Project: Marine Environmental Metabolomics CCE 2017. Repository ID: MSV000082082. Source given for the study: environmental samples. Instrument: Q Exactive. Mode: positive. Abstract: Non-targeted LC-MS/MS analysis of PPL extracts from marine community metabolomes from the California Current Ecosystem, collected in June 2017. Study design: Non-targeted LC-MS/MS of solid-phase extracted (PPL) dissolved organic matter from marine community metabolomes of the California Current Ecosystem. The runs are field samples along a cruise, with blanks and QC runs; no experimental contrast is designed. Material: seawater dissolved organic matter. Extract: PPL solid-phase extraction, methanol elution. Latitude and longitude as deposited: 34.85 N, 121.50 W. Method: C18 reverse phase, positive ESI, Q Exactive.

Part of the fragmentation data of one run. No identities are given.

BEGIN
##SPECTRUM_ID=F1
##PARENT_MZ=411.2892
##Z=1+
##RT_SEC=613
MZ          I(rel) (%)
79.054      10
81.070      58
83.086      28
93.070      28
95.086      100
97.101      9
105.070     42
107.086     42
109.101     70
119.086     19
121.101     40
123.117     83
131.086     22
133.101     26
135.081     8
135.117     21
137.059     9
145.101     12
147.117     26
149.060     12
149.133     32
157.101     24
159.117     8
161.132     9
163.076     12
163.148     22
171.118     9
177.164     8
191.106     7
199.149     8
259.169     8
273.184     9
299.201     9
313.216     22
369.280     17
393.280     8
END

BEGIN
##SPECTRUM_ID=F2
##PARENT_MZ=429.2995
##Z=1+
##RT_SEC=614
MZ          I(rel) (%)
81.070      65
83.086      16
93.070      22
95.086      64
99.080      23
105.070     83
107.086     27
109.101     38
111.117     28
119.086     32
121.101     42
123.117     72
131.086     19
133.101     25
135.117     16
137.133     15
145.101     22
147.117     25
149.060     36
149.133     30
157.102     14
159.117     18
161.133     19
163.075     27
163.148     15
171.117     14
173.133     14
175.076     13
177.092     14
189.091     16
203.106     15
227.179     30
245.154     15
255.175     17
273.185     100
369.280     43
END

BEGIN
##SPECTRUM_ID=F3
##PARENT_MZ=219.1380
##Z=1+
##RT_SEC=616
MZ          I(rel) (%)
79.054      2
81.070      2
82.945      10
90.977      2
93.070      3
95.049      3
95.086      9
105.070     12
107.085     9
109.065     2
111.081     2
113.964     7
117.070     4
119.086     10
121.101     17
131.086     8
131.974     3
133.101     8
135.081     8
135.117     10
145.101     12
159.082     2
159.117     24
161.132     3
162.067     2
163.075     3
173.132     11
175.149     2
177.091     3
177.127     3
191.143     2
201.092     2
201.128     7
201.165     6
203.143     11
219.139     100
END

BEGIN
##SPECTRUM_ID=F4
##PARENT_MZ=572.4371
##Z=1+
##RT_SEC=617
MZ          I(rel) (%)
85.101      19
87.044      5
89.060      100
99.117      4
133.086     81
177.112     21
184.074     13
221.138     3
415.255     11
555.414     9
END

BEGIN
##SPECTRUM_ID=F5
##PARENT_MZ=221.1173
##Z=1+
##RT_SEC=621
MZ          I(rel) (%)
133.101     3
137.060     12
161.096     100
165.055     79
175.112     25
179.107     60
193.122     4
203.107     22
221.117     71
END

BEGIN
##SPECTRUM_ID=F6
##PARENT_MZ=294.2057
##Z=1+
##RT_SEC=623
MZ          I(rel) (%)
87.045      4
149.024     4
161.097     37
165.055     19
175.111     6
179.107     7
203.107     47
221.118     100
292.153     4
END

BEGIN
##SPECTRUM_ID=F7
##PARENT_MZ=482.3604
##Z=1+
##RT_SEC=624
MZ          I(rel) (%)
86.097      10
104.107     100
125.000     7
184.074     16
482.363     20
END

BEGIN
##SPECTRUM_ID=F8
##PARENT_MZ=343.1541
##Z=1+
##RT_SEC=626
MZ          I(rel) (%)
105.034     69
163.076     100
END

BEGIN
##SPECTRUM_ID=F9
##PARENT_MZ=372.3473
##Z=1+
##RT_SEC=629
MZ          I(rel) (%)
81.070      74
83.086      84
85.065      7
90.977      25
95.086      67
97.101      100
105.070     9
107.085     14
109.101     50
111.117     49
119.085     10
121.102     13
123.117     15
125.096     9
125.133     14
133.102     13
135.116     12
137.096     10
137.133     9
147.117     29
149.133     8
165.128     11
175.149     10
189.164     9
193.160     8
232.082     7
283.262     32
290.863     7
301.289     30
319.300     50
331.224     7
336.325     11
337.310     11
354.335     37
355.322     38
372.351     10
END

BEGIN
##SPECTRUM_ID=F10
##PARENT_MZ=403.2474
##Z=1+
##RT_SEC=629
MZ          I(rel) (%)
79.054      5
81.070      8
91.054      18
93.070      13
95.049      5
95.086      78
105.070     22
107.049     5
107.085     22
109.064     6
109.101     22
117.070     6
119.086     18
121.101     6
123.080     8
125.060     6
131.085     14
133.101     100
135.080     5
137.096     22
149.097     15
151.075     12
153.091     4
159.117     8
161.133     45
167.107     6
169.086     38
169.100     8
177.092     7
195.101     12
201.164     5
213.112     15
229.159     5
277.141     21
385.236     19
403.245     89
END

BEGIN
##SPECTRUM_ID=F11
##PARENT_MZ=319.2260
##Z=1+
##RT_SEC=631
MZ          I(rel) (%)
81.070      5
93.070      1
95.086      6
105.070     2
107.086     4
109.065     2
109.101     7
119.085     4
121.101     5
123.117     3
133.101     6
135.117     2
137.096     2
145.102     2
147.117     5
149.096     4
149.133     2
151.113     3
159.117     2
161.133     2
171.118     4
173.133     4
185.132     2
187.148     1
193.123     2
199.149     2
213.165     1
255.175     2
255.210     10
259.169     1
263.164     2
273.221     12
283.207     1
301.182     2
301.216     8
319.225     100
END

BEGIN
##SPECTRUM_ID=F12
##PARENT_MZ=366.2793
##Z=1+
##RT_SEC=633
MZ          I(rel) (%)
81.070      11
84.081      12
91.054      9
93.070      18
95.086      15
105.070     19
107.086     23
119.086     29
120.081     10
121.101     9
131.086     17
133.101     18
134.097     32
136.112     10
143.086     9
145.101     36
147.117     10
148.112     12
149.120     28
150.128     9
157.102     11
159.117     37
160.112     19
162.128     56
173.133     9
174.128     27
175.135     21
176.143     15
188.143     28
189.150     9
201.164     66
202.158     11
320.238     9
334.253     20
349.276     22
366.279     100
END

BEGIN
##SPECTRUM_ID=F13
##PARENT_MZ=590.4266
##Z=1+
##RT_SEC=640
MZ          I(rel) (%)
85.101      21
87.044      11
89.060      100
93.070      4
121.065     25
131.070     4
133.086     74
147.081     10
149.096     5
165.091     18
177.113     21
209.117     4
247.205     22
291.232     38
335.259     5
447.260     4
447.349     6
573.398     12
END

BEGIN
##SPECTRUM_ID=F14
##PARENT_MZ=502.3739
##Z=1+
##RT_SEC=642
MZ          I(rel) (%)
85.101      21
87.044      7
89.060      100
93.070      4
121.065     60
133.086     85
135.080     4
147.081     16
149.097     9
165.091     42
177.113     23
177.127     3
209.117     22
247.205     26
271.154     4
291.231     46
335.258     4
359.207     55
447.347     5
485.348     34
END

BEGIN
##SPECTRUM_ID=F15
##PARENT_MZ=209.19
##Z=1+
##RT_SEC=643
MZ          I(rel) (%)
79.054      1
81.070      4
83.086      4
85.101      4
93.070      9
95.086      9
97.065      10
107.086     5
109.101     4
111.081     40
113.096     2
117.960     7
121.101     3
125.096     3
135.117     3
135.970     4
149.133     1
150.066     5
153.127     4
209.190     100
END

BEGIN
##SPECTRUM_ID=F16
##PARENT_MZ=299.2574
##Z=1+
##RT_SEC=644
MZ          I(rel) (%)
81.070      59
83.086      81
85.101      35
91.055      9
93.070      21
95.086      100
97.101      79
99.081      20
107.086     25
109.101     64
111.117     42
113.096     41
119.086     11
121.101     20
123.117     40
127.112     10
133.101     29
135.081     18
135.117     23
137.133     19
146.061     9
147.117     21
161.133     23
163.149     10
165.164     9
175.149     10
179.143     9
184.889     26
235.241     11
245.226     36
253.196     11
253.252     19
263.236     37
281.190     10
281.248     8
299.259     68
END

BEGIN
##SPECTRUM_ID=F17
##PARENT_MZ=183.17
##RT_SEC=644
MZ          I(rel) (%)
85.065      23
90.948      8
105.034     5
113.964     100
118.968     4
131.974     57
141.959     16
154.991     7
159.969     23
END

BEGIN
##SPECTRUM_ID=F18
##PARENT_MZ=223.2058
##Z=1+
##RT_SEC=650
MZ          I(rel) (%)
79.054      1
81.070      11
83.049      1
83.086      4
85.101      13
93.070      4
95.086      21
97.065      4
97.102      1
107.086     9
109.101     25
111.081     7
111.117     2
112.967     1
113.096     14
121.101     15
123.117     4
125.096     4
129.127     6
135.117     6
139.112     3
149.024     1
149.132     2
153.127     2
158.972     2
163.148     1
165.164     5
167.143     16
179.180     3
181.159     3
205.195     11
223.206     100
END

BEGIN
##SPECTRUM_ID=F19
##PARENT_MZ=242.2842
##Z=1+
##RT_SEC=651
MZ          I(rel) (%)
85.101      14
88.076      1
242.285     100
END

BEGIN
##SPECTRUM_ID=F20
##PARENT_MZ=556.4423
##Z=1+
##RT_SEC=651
MZ          I(rel) (%)
85.101      25
87.044      5
89.060      100
97.101      4
117.091     9
131.071     4
133.086     55
177.112     21
257.248     11
301.274     4
371.228     5
447.346     3
539.417     10
END

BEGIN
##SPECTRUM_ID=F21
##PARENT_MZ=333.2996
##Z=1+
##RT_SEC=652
MZ          I(rel) (%)
85.101      81
89.060      100
99.117      4
107.070     6
113.133     5
133.086     22
151.097     65
END

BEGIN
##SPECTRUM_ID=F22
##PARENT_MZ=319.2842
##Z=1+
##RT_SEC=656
MZ          I(rel) (%)
85.101      16
89.060      100
99.037      4
107.070     6
113.060     9
114.063     8
133.086     20
151.097     36
159.117     5
272.854     5
274.736     4
END

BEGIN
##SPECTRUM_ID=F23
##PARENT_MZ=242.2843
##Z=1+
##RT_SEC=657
MZ          I(rel) (%)
85.101      11
86.002      1
147.059     1
242.285     100
END

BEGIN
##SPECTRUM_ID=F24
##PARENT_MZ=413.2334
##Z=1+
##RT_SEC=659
MZ          I(rel) (%)
115.075     2
150.092     3
165.962     3
188.982     17
193.042     2
242.095     26
301.107     52
395.269     8
413.233     100
END

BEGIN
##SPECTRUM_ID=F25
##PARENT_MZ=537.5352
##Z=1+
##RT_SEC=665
MZ          I(rel) (%)
281.295     32
282.279     100
299.305     23
537.534     7
END

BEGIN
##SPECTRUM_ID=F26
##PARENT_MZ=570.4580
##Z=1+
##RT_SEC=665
MZ          I(rel) (%)
85.101      16
89.060      100
97.101      6
117.091     4
133.086     68
177.113     23
227.201     5
246.084     3
271.264     4
327.201     4
366.880     3
371.229     7
447.347     4
541.340     3
553.431     10
END

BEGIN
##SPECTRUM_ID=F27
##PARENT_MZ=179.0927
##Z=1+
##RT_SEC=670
MZ          I(rel) (%)
95.060      24
96.056      4
110.071     4
120.056     7
137.082     100
179.093     17
END

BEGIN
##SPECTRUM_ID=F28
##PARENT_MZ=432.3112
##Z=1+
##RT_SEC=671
MZ          I(rel) (%)
93.070      5
95.049      6
95.086      4
98.097      13
107.086     7
109.101     23
113.060     4
119.086     16
121.101     6
133.101     5
135.080     5
135.117     7
145.102     4
147.081     13
147.117     6
149.096     4
149.133     5
151.112     6
159.117     4
161.133     5
163.112     5
173.096     4
173.132     3
175.148     4
179.143     11
189.164     4
192.139     6
199.148     3
201.164     4
205.158     3
320.258     3
369.064     3
396.012     3
396.290     18
414.301     100
432.311     63
END

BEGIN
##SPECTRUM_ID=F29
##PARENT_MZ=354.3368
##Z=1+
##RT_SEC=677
MZ          I(rel) (%)
81.070      76
83.086      85
85.101      16
93.070      8
95.016      8
95.086      90
97.101      100
103.076     36
107.086     22
109.101     52
111.080     14
111.117     47
114.091     8
119.086     14
121.102     31
123.117     25
125.096     9
125.132     15
133.101     24
135.117     31
137.132     7
147.117     26
149.133     15
151.148     7
161.133     18
163.148     9
175.149     29
177.164     15
179.144     9
189.165     18
193.159     8
212.201     14
301.288     38
319.299     81
336.327     27
354.336     19
END

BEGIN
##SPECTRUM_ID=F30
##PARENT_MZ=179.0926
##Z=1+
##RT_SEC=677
MZ          I(rel) (%)
95.060      23
96.056      4
110.071     4
120.056     6
137.082     100
179.093     16
END
